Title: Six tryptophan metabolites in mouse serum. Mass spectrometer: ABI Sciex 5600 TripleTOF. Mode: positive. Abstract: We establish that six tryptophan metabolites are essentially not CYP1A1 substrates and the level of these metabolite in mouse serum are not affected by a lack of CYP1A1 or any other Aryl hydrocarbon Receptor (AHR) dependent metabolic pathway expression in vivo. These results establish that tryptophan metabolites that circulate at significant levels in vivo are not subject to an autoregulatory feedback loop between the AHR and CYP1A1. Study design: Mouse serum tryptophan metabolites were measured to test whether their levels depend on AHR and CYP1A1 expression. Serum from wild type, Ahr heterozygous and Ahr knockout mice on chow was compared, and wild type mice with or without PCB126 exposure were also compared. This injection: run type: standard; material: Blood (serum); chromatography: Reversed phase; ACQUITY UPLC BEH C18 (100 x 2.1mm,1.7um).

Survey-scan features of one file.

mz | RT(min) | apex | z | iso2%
757.6173 | 17.62 | 4.1e3 | - | -
795.5697 | 17.62 | 3.1e3 | - | -
880.4808 | 17.62 | 3.0e3 | - | -
817.5634 | 17.62 | 2.3e3 | - | -
775.5907 | 17.62 | 2.1e3 | - | -
502.3264 | 17.62 | 1.6e3 | - | -
750.5469 | 17.62 | 1.6e3 | - | -
838.5364 | 17.62 | 1.6e3 | - | -
773.5893 | 17.66 | 1.6e4 | - | -
759.6392 | 17.66 | 1.1e4 | - | -
757.5658 | 17.66 | 8.1e3 | - | -
791.5738 | 17.66 | 4.0e3 | - | -
771.6111 | 17.66 | 3.6e3 | - | -
800.0449 | 17.66 | 3.1e3 | 2 | -
783.0765 | 17.66 | 3.0e3 | - | -
862.4995 | 17.66 | 1.7e3 | - | -
406.2492 | 17.66 | 1.6e3 | - | -
822.5605 | 17.70 | 4.3e3 | - | -
850.5856 | 17.70 | 3.8e3 | - | -
802.0482 | 17.70 | 3.3e3 | - | -
755.5486 | 17.70 | 2.7e3 | - | -
816.5812 | 17.70 | 2.6e3 | - | -
842.5200 | 17.70 | 2.2e3 | - | -
821.5169 | 17.70 | 2.2e3 | - | -
745.6039 | 17.70 | 2.0e3 | - | -
795.6073 | 17.74 | 4.7e3 | 1 | -
745.5918 | 17.74 | 4.5e3 | - | -
801.5806 | 17.74 | 3.7e3 | - | -
811.5270 | 17.74 | 3.5e3 | - | -
730.5757 | 17.74 | 3.1e3 | - | -
798.5875 | 17.74 | 2.9e3 | - | -
825.5848 | 17.74 | 1.7e3 | - | -
771.0647 | 17.74 | 1.5e3 | - | -
820.5889 | 17.78 | 1.2e4 | - | -
769.5579 | 17.78 | 7.6e3 | - | -
407.2511 | 17.78 | 3.2e3 | - | -
791.5519 | 17.78 | 3.1e3 | - | -
678.4695 | 17.78 | 2.5e3 | - | -
409.2508 | 17.78 | 2.4e3 | - | -
774.0237 | 17.78 | 2.0e3 | - | -
799.5701 | 17.78 | 1.9e3 | - | -
756.1560 | 17.82 | 1.2e4 | - | -
787.5297 | 17.82 | 6.2e3 | 2 | -
778.0472 | 17.82 | 5.1e3 | - | -
742.5782 | 17.82 | 2.7e3 | - | -
399.7660 | 17.82 | 2.4e3 | - | -
798.5318 | 17.86 | 4.1e3 | - | -
860.4894 | 17.86 | 3.6e3 | - | -
813.5336 | 17.86 | 2.5e3 | - | -
827.5442 | 17.86 | 2.3e3 | - | -
724.5287 | 17.86 | 2.3e3 | - | -
899.4970 | 17.86 | 1.8e3 | - | -
819.5982 | 17.90 | 8.4e3 | - | -
774.5813 | 17.90 | 8.2e3 | - | -
822.6017 | 17.90 | 6.9e3 | - | -
650.4421 | 17.90 | 3.8e3 | - | -
747.5697 | 17.90 | 3.6e3 | - | -
808.0349 | 17.90 | 3.1e3 | - | -
762.5835 | 17.94 | 9.3e3 | - | -
835.6111 | 17.94 | 4.1e3 | - | -
770.6060 | 17.94 | 4.0e3 | - | -
874.5773 | 17.94 | 2.9e3 | - | -
794.0565 | 17.94 | 2.9e3 | - | -
840.5754 | 17.94 | 2.8e3 | - | -
816.6053 | 17.94 | 2.6e3 | - | -
339.1675 | 17.94 | 2.3e3 | - | -
392.2730 | 17.94 | 1.8e3 | - | -
849.5326 | 17.94 | 1.7e3 | - | -
803.5973 | 17.94 | 1.7e3 | - | -
892.5970 | 17.94 | 1.5e3 | - | -
759.5738 | 17.98 | 1.4e6 | - | -
758.6519 | 17.98 | 8.8e3 | - | -
407.7492 | 17.98 | 7.7e3 | - | -
770.0664 | 17.98 | 6.3e3 | - | -
754.5378 | 17.98 | 5.8e3 | - | -
781.0518 | 17.98 | 5.3e3 | - | -
408.7477 | 17.98 | 5.0e3 | 2 | -
789.5486 | 17.98 | 3.8e3 | - | -
880.4816 | 17.98 | 3.4e3 | - | -
817.5652 | 17.98 | 2.9e3 | - | -
844.5339 | 17.98 | 2.1e3 | - | -
124.0867 | 17.98 | 1.7e3 | - | -
422.7641 | 17.98 | 1.7e3 | - | -
744.5947 | 18.02 | 3.6e3 | - | -
849.5628 | 18.02 | 3.2e3 | - | -
788.5251 | 18.02 | 3.0e3 | - | -
758.1771 | 18.02 | 2.1e3 | - | -
786.0242 | 18.02 | 1.7e3 | - | -
811.6034 | 18.06 | 1.1e4 | - | -
757.1560 | 18.06 | 6.4e3 | - | -
406.7504 | 18.06 | 4.3e3 | - | -
783.0745 | 18.06 | 2.8e3 | - | -
338.1690 | 18.06 | 2.6e3 | - | -
504.3436 | 18.06 | 2.5e3 | - | -
722.4988 | 18.06 | 2.2e3 | - | -
799.5340 | 18.06 | 2.1e3 | - | -
734.5621 | 18.10 | 7.1e3 | - | -
337.1681 | 18.10 | 5.2e3 | - | -
757.5543 | 18.10 | 3.3e3 | - | -
821.5336 | 18.10 | 1.7e3 | - | -
776.5815 | 18.14 | 5.0e3 | - | -
623.5061 | 18.14 | 4.9e3 | - | -
802.5526 | 18.14 | 3.5e3 | - | -
706.4668 | 18.14 | 3.0e3 | - | -
124.9636 | 18.14 | 2.1e3 | - | -
391.7786 | 18.14 | 1.7e3 | - | -
794.5692 | 18.18 | 6.8e3 | - | -
788.0412 | 18.18 | 5.1e3 | 1 | -
826.5399 | 18.18 | 4.2e3 | - | -
797.5922 | 18.18 | 4.1e3 | - | -
826.5941 | 18.18 | 3.9e3 | - | -
801.0370 | 18.18 | 3.1e3 | - | -
757.2089 | 18.18 | 2.5e3 | - | -
742.5774 | 18.18 | 2.5e3 | - | -
788.5931 | 18.18 | 2.3e3 | - | -
744.6031 | 18.18 | 2.2e3 | - | -
760.2734 | 18.18 | 1.7e3 | - | -
732.5543 | 18.22 | 4.8e4 | 1 | -
823.6012 | 18.22 | 5.1e3 | - | -
799.5443 | 18.22 | 4.5e3 | - | -
758.6612 | 18.22 | 4.0e3 | - | -
880.4776 | 18.22 | 3.0e3 | - | -
802.6020 | 18.22 | 2.9e3 | - | -
848.5271 | 18.22 | 1.6e3 | - | -
764.5238 | 18.26 | 1.8e4 | 1 | -
747.5679 | 18.26 | 2.6e3 | 1 | -
824.5381 | 18.26 | 1.9e3 | - | -
758.5707 | 18.30 | 1.6e6 | - | -
780.5529 | 18.30 | 9.6e4 | 1 | -
791.5724 | 18.30 | 4.2e3 | - | -
795.5765 | 18.30 | 4.1e3 | - | -
812.0436 | 18.30 | 3.4e3 | 2 | -
831.5670 | 18.30 | 2.6e3 | - | -
430.3814 | 18.30 | 1.9e3 | - | -
828.5742 | 18.30 | 1.6e3 | - | -
761.5798 | 18.33 | 4.3e4 | - | -
805.5577 | 18.33 | 1.5e4 | - | -
478.3295 | 18.33 | 1.4e4 | - | -
790.0603 | 18.33 | 3.5e3 | - | -
637.3033 | 18.33 | 2.9e3 | - | -
794.0411 | 18.33 | 2.7e3 | - | -
404.2831 | 18.33 | 2.1e3 | - | -
756.1623 | 18.37 | 8.9e3 | - | -
786.5314 | 18.37 | 7.9e3 | 2 | -
771.5715 | 18.37 | 5.7e3 | - | -
816.5720 | 18.37 | 4.6e3 | - | -
812.6062 | 18.37 | 4.0e3 | - | -
755.5411 | 18.37 | 3.7e3 | - | -
339.1632 | 18.37 | 3.4e3 | - | -
796.5240 | 18.37 | 3.3e3 | - | -
785.0408 | 18.37 | 2.0e3 | - | -
775.5639 | 18.37 | 1.8e3 | - | -
781.0575 | 18.41 | 6.1e3 | - | -
814.5359 | 18.41 | 2.7e3 | - | -
776.5621 | 18.41 | 2.6e3 | - | -
795.5652 | 18.41 | 2.6e3 | - | -
811.5329 | 18.41 | 2.5e3 | - | -
800.5459 | 18.41 | 2.4e3 | - | -
874.5800 | 18.41 | 2.3e3 | - | -
722.5122 | 18.41 | 2.2e3 | - | -
802.0443 | 18.41 | 2.1e3 | - | -
751.5453 | 18.41 | 1.8e3 | - | -
818.5923 | 18.45 | 1.3e4 | - | -
770.0636 | 18.45 | 7.3e3 | 2 | -
835.6111 | 18.45 | 4.4e3 | - | -
783.0665 | 18.45 | 4.2e3 | - | -
429.3756 | 18.45 | 3.6e3 | - | -
848.5506 | 18.45 | 3.1e3 | - | -
775.5866 | 18.45 | 3.0e3 | - | -
789.0285 | 18.45 | 2.5e3 | - | -
735.5724 | 18.45 | 2.3e3 | - | -
408.2511 | 18.49 | 6.1e3 | - | -
758.4479 | 18.49 | 4.0e3 | - | -
776.5768 | 18.49 | 4.0e3 | - | -
793.0464 | 18.49 | 2.9e3 | - | -
842.5225 | 18.49 | 2.3e3 | 1 | -
824.5631 | 18.49 | 2.3e3 | - | -
809.6562 | 18.49 | 1.8e3 | - | -
766.5372 | 18.53 | 5.9e3 | - | -
399.7630 | 18.53 | 2.8e3 | - | -
730.5755 | 18.53 | 2.8e3 | - | -
724.5275 | 18.53 | 2.7e3 | - | -
757.1376 | 18.53 | 2.5e3 | 2 | -
779.5564 | 18.53 | 2.4e3 | - | -
881.4876 | 18.53 | 2.2e3 | - | -
309.1316 | 18.53 | 1.7e3 | - | -
794.6030 | 18.57 | 1.2e4 | - | -
769.5681 | 18.57 | 6.2e3 | - | -
757.1636 | 18.57 | 5.1e3 | - | -
782.0752 | 18.57 | 3.7e3 | - | -
496.4192 | 18.57 | 3.2e3 | 1 | -
452.3937 | 18.57 | 3.1e3 | - | -
828.5472 | 18.57 | 2.5e3 | - | -
826.5322 | 18.57 | 2.2e3 | - | -
501.3776 | 18.57 | 1.8e3 | - | -
746.5715 | 18.61 | 1.0e4 | - | -
744.5739 | 18.61 | 4.8e3 | - | -
793.5609 | 18.61 | 4.7e3 | - | -
783.0752 | 18.61 | 4.2e3 | - | -
781.0702 | 18.61 | 2.9e3 | - | -
